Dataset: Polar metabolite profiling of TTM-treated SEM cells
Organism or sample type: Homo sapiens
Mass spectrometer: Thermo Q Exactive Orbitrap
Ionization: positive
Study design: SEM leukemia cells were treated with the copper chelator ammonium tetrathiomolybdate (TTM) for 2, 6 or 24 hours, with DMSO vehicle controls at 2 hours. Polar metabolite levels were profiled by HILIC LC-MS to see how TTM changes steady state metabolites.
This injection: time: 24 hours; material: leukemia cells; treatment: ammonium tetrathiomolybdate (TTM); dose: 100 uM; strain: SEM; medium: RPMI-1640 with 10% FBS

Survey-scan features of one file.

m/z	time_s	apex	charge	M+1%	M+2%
309.127	228	1.4e5	-	-	-
180.102	228	1.4e5	-	-	-
205.086	228	1.1e5	-	-	-
193.061	229	9.9e4	-	-	-
185.106	229	9.9e4	-	-	-
101.071	230	2.4e5	-	-	-
156.077	230	1.4e5	-	-	-
254.103	230	1.4e5	-	-	-
190.050	230	1.3e5	-	-	-
420.958	232	1.6e5	-	-	-
217.119	232	1.4e5	-	-	-
184.097	232	1.3e5	-	-	-
153.103	232	1.3e5	-	-	-
112.095	232	1.1e5	-	-	-
748.617	232	8.4e4	-	-	-
196.127	233	1.4e5	-	-	-
172.097	234	1.7e5	-	-	-
84.064	234	1.2e5	-	-	-
247.167	234	1.2e5	-	-	-
396.981	234	1.2e5	-	-	-
194.082	234	1.2e5	-	-	-
229.091	234	8.6e4	-	-	-
158.101	235	5.6e5	-	-	-
134.118	235	3.5e5	-	-	-
139.059	235	2.2e5	-	-	-
222.032	235	1.1e5	-	-	-
144.175	236	2.6e5	-	-	-
154.087	236	1.4e5	-	-	-
147.056	236	1.3e5	-	-	-
168.114	236	1.3e5	-	-	-
100.059	236	1.2e5	-	-	-
223.072	236	1.1e5	-	-	-
299.125	236	1.1e5	-	-	-
257.150	236	7.5e4	-	-	-
113.067	237	2.2e5	-	-	-
238.093	237	1.5e5	-	-	-
331.003	237	1.0e5	-	-	-
228.099	239	2.4e5	-	-	-
468.390	239	1.1e5	-	-	-
175.080	240	3.6e5	-	-	-
91.055	240	1.5e5	-	-	-
80.050	240	1.4e5	-	-	-
166.050	240	1.3e5	-	-	-
259.129	240	1.3e5	-	-	-
216.101	240	8.9e4	-	-	-
143.128	241	1.2e5	-	-	-
241.100	242	1.9e5	-	-	-
94.053	242	1.5e5	-	-	-
169.134	242	1.5e5	-	-	-
306.307	242	1.4e5	-	-	-
124.076	242	1.3e5	-	-	-
213.124	242	1.0e5	-	-	-
84.509	242	9.0e4	-	-	-
176.092	243	5.5e5	-	-	-
220.082	243	4.9e5	-	-	-
314.088	243	3.4e5	-	-	-
293.197	243	1.8e5	-	-	-
156.139	243	1.3e5	-	-	-
663.455	243	1.3e5	-	-	-
394.354	243	1.1e5	-	-	-
194.085	243	1.0e5	-	-	-
211.170	243	9.4e4	-	-	-
319.285	243	8.8e4	-	-	-
200.092	244	6.8e5	-	-	-
179.082	244	5.9e5	-	-	-
869.947	244	4.5e5	-	-	-
158.191	244	3.5e5	-	-	-
221.060	244	3.1e5	-	-	-
151.087	244	2.4e5	-	-	-
182.093	244	1.7e5	-	-	-
210.134	244	1.7e5	-	-	-
260.113	244	1.6e5	-	-	-
90.092	244	1.5e5	-	-	-
100.076	244	1.3e5	-	-	-
198.096	244	1.2e5	-	-	-
208.061	244	1.2e5	-	-	-
403.307	244	1.1e5	-	-	-
775.607	244	1.1e5	-	-	-
226.160	244	9.8e4	-	-	-
783.574	244	9.6e4	-	-	-
294.114	245	2.1e5	-	-	-
296.114	245	1.9e5	-	-	-
248.113	245	1.4e5	-	-	-
184.097	245	1.1e5	-	-	-
493.982	247	1.5e5	-	-	-
705.589	247	1.1e5	-	-	-
270.117	248	3.5e5	-	-	-
217.082	248	3.4e5	-	-	-
259.045	248	2.3e5	-	-	-
538.521	248	1.6e5	-	-	-
110.060	248	1.3e5	-	-	-
148.087	248	1.2e5	-	-	-
155.107	248	1.2e5	-	-	-
229.200	248	1.1e5	-	-	-
570.459	248	1.1e5	-	-	-
156.150	248	9.0e4	-	-	-
143.089	249	7.9e5	-	-	-
130.050	249	2.2e5	-	-	-
277.201	249	8.8e4	-	-	-
174.096	250	3.5e5	-	-	-
142.070	250	9.8e4	-	-	-
137.060	250	9.7e4	-	-	-
283.176	250	7.7e4	-	-	-
254.067	251	1.2e5	-	-	-
123.081	251	1.2e5	-	-	-
318.119	251	1.0e5	-	-	-
167.046	251	9.8e4	-	-	-
766.540	251	8.8e4	-	-	-
164.082	252	2.0e5	-	-	-
122.060	253	4.6e5	-	-	-
241.155	253	2.6e5	-	-	-
236.165	253	9.1e4	-	-	-
308.280	253	9.0e4	-	-	-
244.102	253	7.7e4	-	-	-
163.051	253	7.3e4	-	-	-
224.056	255	6.3e5	-	-	-
191.082	255	3.0e5	-	-	-
184.109	255	1.8e5	-	-	-
202.108	255	1.7e5	-	-	-
128.071	255	1.6e5	-	-	-
205.065	255	1.6e5	-	-	-
82.053	255	1.2e5	-	-	-
344.229	255	7.8e4	-	-	-
442.039	256	4.5e5	-	-	-
224.092	256	1.2e5	-	-	-
420.319	256	1.2e5	-	-	-
222.149	256	1.0e5	-	-	-
136.040	256	9.5e4	-	-	-
862.626	256	8.7e4	-	-	-
116.107	256	8.2e4	-	-	-
191.165	257	1.5e5	-	-	-
351.011	257	1.0e5	-	-	-
229.091	257	9.6e4	-	-	-
199.080	257	9.2e4	-	-	-
130.063	258	1.6e5	-	-	-
247.101	258	1.5e5	-	-	-
292.103	258	1.5e5	-	-	-
201.059	258	1.2e5	-	-	-
468.391	258	1.2e5	-	-	-
154.045	258	1.1e5	-	-	-
167.107	258	7.9e4	-	-	-
209.154	258	7.8e4	-	-	-
135.056	260	1.9e5	-	-	-
221.122	260	1.9e5	-	-	-
154.087	260	1.1e5	-	-	-
332.150	260	1.1e5	-	-	-
311.124	260	8.2e4	-	-	-
170.101	262	9.5e4	-	-	-
251.047	262	9.2e4	-	-	-
328.140	263	5.3e5	1	22	-
310.129	263	2.2e5	-	-	-
229.155	263	1.1e5	-	-	-
227.084	264	1.6e5	-	-	-
182.093	264	1.3e5	-	-	-
116.071	264	1.1e5	-	-	-
331.003	264	1.1e5	-	-	-
301.103	264	1.1e5	-	-	-
291.254	264	8.9e4	-	-	-
310.093	264	7.5e4	-	-	-
138.055	265	8.1e5	-	-	-
414.030	265	6.3e5	-	-	-
182.045	265	3.2e5	-	-	-
201.078	265	2.1e5	-	-	-
185.084	265	1.4e5	-	-	-
871.945	265	1.3e5	-	-	-
296.077	265	1.1e5	-	-	-
138.075	265	1.1e5	-	-	-
271.110	265	1.1e5	-	-	-
221.056	266	3.0e5	-	-	-
117.066	266	2.3e5	-	-	-
202.085	266	2.2e5	-	-	-
452.396	266	1.4e5	-	-	-
443.042	266	9.8e4	-	-	-
166.070	267	1.5e5	-	-	-
84.045	267	1.2e5	-	-	-
383.219	267	1.2e5	-	-	-
403.306	267	1.2e5	-	-	-
221.093	270	7.7e5	-	-	-
241.028	270	2.3e5	-	-	-
185.101	270	1.4e5	-	-	-
243.062	270	1.4e5	-	-	-
80.050	270	9.1e4	-	-	-
394.354	270	9.1e4	-	-	-
198.113	270	8.4e4	-	-	-
186.088	271	6.1e5	-	-	-
233.093	271	2.8e5	-	-	-
201.078	271	2.1e5	-	-	-
136.064	271	1.6e5	-	-	-
414.052	271	1.5e5	-	-	-
358.114	271	8.3e4	-	-	-
199.181	272	1.1e5	-	-	-
250.052	272	9.7e4	-	-	-
570.459	272	8.7e4	-	-	-
150.027	273	9.5e4	-	-	-
128.102	274	6.4e5	-	-	-
124.088	274	5.2e5	-	-	-
89.996	274	4.9e5	-	-	-
118.065	274	2.2e5	-	-	-
140.080	274	1.6e5	-	-	-
155.107	274	1.1e5	-	-	-
118.123	274	8.4e4	-	-	-
174.107	274	7.9e4	-	-	-
206.045	275	1.8e5	-	-	-
103.055	275	1.6e5	-	-	-
313.177	275	8.5e4	-	-	-
146.981	276	7.4e5	-	-	-
111.081	276	4.8e5	-	-	-
272.113	276	1.7e5	-	-	-
158.090	276	1.6e5	-	-	-
137.060	276	8.5e4	-	-	-
128.108	276	8.3e4	-	-	-
144.139	276	7.7e4	-	-	-
108.081	276	7.5e4	-	-	-
534.955	276	7.4e4	-	-	-
178.118	278	8.1e4	-	-	-
136.040	279	9.2e4	-	-	-
413.962	280	2.0e5	-	-	-
190.098	280	1.0e5	-	-	-
279.181	280	7.2e4	-	-	-
199.117	281	1.3e5	-	-	-
293.196	281	1.0e5	-	-	-
368.426	281	8.0e4	-	-	-
90.109	282	2.4e5	-	-	-
90.107	282	1.5e5	-	-	-
468.390	282	7.9e4	-	-	-
396.981	283	2.3e5	-	-	-
103.501	283	1.8e5	-	-	-
90.218	283	1.1e5	-	-	-
415.974	283	9.3e4	-	-	-
371.316	283	9.0e4	-	-	-
277.201	283	8.5e4	-	-	-
229.200	283	8.1e4	-	-	-
84.064	285	1.3e5	-	-	-
395.996	287	8.6e4	-	-	-
184.080	288	3.5e5	-	-	-
201.078	288	1.7e5	-	-	-
198.088	289	2.7e5	-	-	-
157.069	289	7.6e4	-	-	-
118.123	289	7.3e4	-	-	-
89.996	290	4.9e5	-	-	-
152.082	290	2.9e5	-	-	-
417.998	290	2.3e5	-	-	-
380.966	290	1.9e5	-	-	-
142.062	290	1.2e5	-	-	-
380.986	290	9.1e4	-	-	-
403.007	291	2.0e5	-	-	-
870.949	291	1.8e5	-	-	-
302.088	293	8.0e5	1	14	-
154.050	293	7.5e5	-	-	-
309.127	293	6.1e5	-	-	-
331.114	294	3.0e5	-	-	-
185.101	294	2.7e5	-	-	-
226.132	294	2.4e5	-	-	-
185.100	294	1.8e5	-	-	-
335.007	294	1.6e5	-	-	-
155.107	294	1.3e5	-	-	-
317.087	294	1.2e5	-	-	-
172.097	295	7.1e5	-	-	-
180.066	295	5.0e5	-	-	-
345.088	295	3.7e5	-	-	-
168.085	295	3.1e5	-	-	-
185.084	295	2.8e5	-	-	-
290.088	295	2.8e5	-	-	-
273.061	295	2.6e5	-	-	-
266.067	295	2.3e5	-	-	-
166.050	295	2.2e5	-	-	-
208.065	295	1.7e5	-	-	-
218.066	295	1.6e5	-	-	-
194.093	295	1.5e5	-	-	-
211.108	295	1.3e5	-	-	-
109.102	295	1.3e5	-	-	-
167.046	295	1.3e5	-	-	-
254.103	295	1.0e5	-	-	-
240.087	296	5.7e5	-	-	-
268.082	296	3.6e5	-	-	-
207.077	296	3.6e5	-	-	-
212.104	296	3.2e5	-	-	-
211.072	296	2.3e5	-	-	-
168.012	296	2.0e5	-	-	-
253.083	296	1.7e5	-	-	-
309.109	296	1.4e5	-	-	-
110.060	296	1.3e5	-	-	-
251.070	297	2.1e5	-	-	-
199.108	298	5.6e5	-	-	-
173.103	298	5.0e5	-	-	-
257.097	298	3.2e5	-	-	-
232.155	298	3.0e5	-	-	-
138.075	298	1.8e5	-	-	-
173.078	298	1.8e5	-	-	-
152.108	298	1.6e5	-	-	-
113.067	298	1.5e5	-	-	-
222.077	298	1.3e5	-	-	-
364.991	300	6.4e5	-	-	-
242.067	300	4.3e5	-	-	-
213.124	300	4.0e5	-	-	-
337.032	300	3.6e5	-	-	-
185.056	300	1.9e5	-	-	-
358.143	300	1.9e5	-	-	-
108.045	300	1.7e5	-	-	-
114.068	300	1.5e5	-	-	-
348.093	300	1.5e5	-	-	-
350.109	300	1.4e5	-	-	-
333.130	300	1.3e5	-	-	-
271.039	300	1.2e5	-	-	-
323.088	301	3.0e5	-	-	-
301.121	301	2.4e5	-	-	-
182.082	301	2.3e5	-	-	-
351.011	301	1.9e5	-	-	-
362.109	301	1.9e5	-	-	-
126.079	301	1.8e5	-	-	-
265.083	301	1.7e5	-	-	-
307.093	301	1.5e5	-	-	-
121.040	301	1.3e5	-	-	-
319.021	301	1.3e5	-	-	-
84.064	301	1.3e5	-	-	-
224.092	301	1.2e5	-	-	-
160.061	302	7.4e5	-	-	-
234.145	302	7.3e5	-	-	-
245.066	302	6.6e5	-	-	-
196.061	302	6.6e5	-	-	-
103.039	302	6.2e5	-	-	-
108.069	302	6.0e5	-	-	-
272.077	302	5.6e5	-	-	-
256.083	302	5.4e5	-	-	-
336.024	302	4.7e5	-	-	-
237.088	302	3.3e5	-	-	-
271.093	302	3.1e5	-	-	-
127.039	302	2.8e5	-	-	-
298.093	302	2.8e5	-	-	-
238.072	302	2.6e5	-	-	-
330.083	302	2.4e5	-	-	-
154.098	302	2.0e5	-	-	-
326.088	302	1.9e5	-	-	-
817.936	302	1.9e5	-	-	-
365.208	302	1.9e5	-	-	-
526.433	302	1.8e5	-	-	-
424.365	302	1.7e5	-	-	-
190.050	302	1.7e5	-	-	-
342.119	302	1.7e5	-	-	-
403.306	302	1.6e5	-	-	-
181.061	302	1.6e5	-	-	-
249.088	302	1.5e5	-	-	-
337.104	302	1.3e5	-	-	-
88.076	303	6.5e5	-	-	-
134.082	303	5.2e5	-	-	-
789.622	303	4.7e5	1	32	-
329.116	303	4.6e5	-	-	-
109.076	303	4.5e5	-	-	-
344.098	303	4.1e5	-	-	-
285.109	303	4.0e5	-	-	-
252.087	303	3.9e5	-	-	-
260.077	303	3.7e5	-	-	-
85.029	303	3.1e5	-	-	-
297.109	303	3.0e5	-	-	-
152.071	303	2.8e5	-	-	-
328.104	303	2.7e5	-	-	-
233.086	303	2.6e5	-	-	-
313.104	303	2.6e5	-	-	-
330.119	303	2.4e5	-	-	-
341.116	303	2.4e5	-	-	-
296.077	303	2.4e5	-	-	-
295.212	303	2.3e5	-	-	-
320.098	303	2.2e5	-	-	-
199.089	303	2.0e5	-	-	-
295.093	303	2.0e5	-	-	-
290.124	303	1.9e5	-	-	-
287.077	303	1.9e5	-	-	-
132.066	303	1.8e5	-	-	-
356.099	303	1.8e5	-	-	-
367.006	303	1.8e5	-	-	-
193.061	303	1.7e5	-	-	-
380.338	303	1.7e5	-	-	-
152.035	303	1.6e5	-	-	-
343.114	303	1.6e5	-	-	-
478.955	303	1.5e5	-	-	-
123.081	303	1.5e5	-	-	-
310.093	303	1.5e5	-	-	-
663.456	303	1.5e5	-	-	-
367.060	303	1.4e5	-	-	-
384.297	303	1.4e5	-	-	-
394.354	303	1.3e5	-	-	-
311.088	303	1.2e5	-	-	-
386.109	303	1.2e5	-	-	-
170.082	304	6.2e5	-	-	-
114.055	304	4.9e5	-	-	-
197.045	304	3.5e5	-	-	-
787.607	304	2.9e5	-	-	-
140.035	304	2.9e5	-	-	-
283.093	304	2.4e5	-	-	-
256.176	304	2.4e5	-	-	-
185.084	304	2.2e5	-	-	-
136.022	304	1.9e5	-	-	-
74.060	304	1.8e5	-	-	-
340.104	304	1.4e5	-	-	-
170.045	305	5.4e5	-	-	-
315.083	305	4.3e5	-	-	-
325.104	305	2.7e5	-	-	-
155.046	305	2.1e5	-	-	-
732.556	305	2.0e5	-	-	-
294.055	305	1.6e5	-	-	-
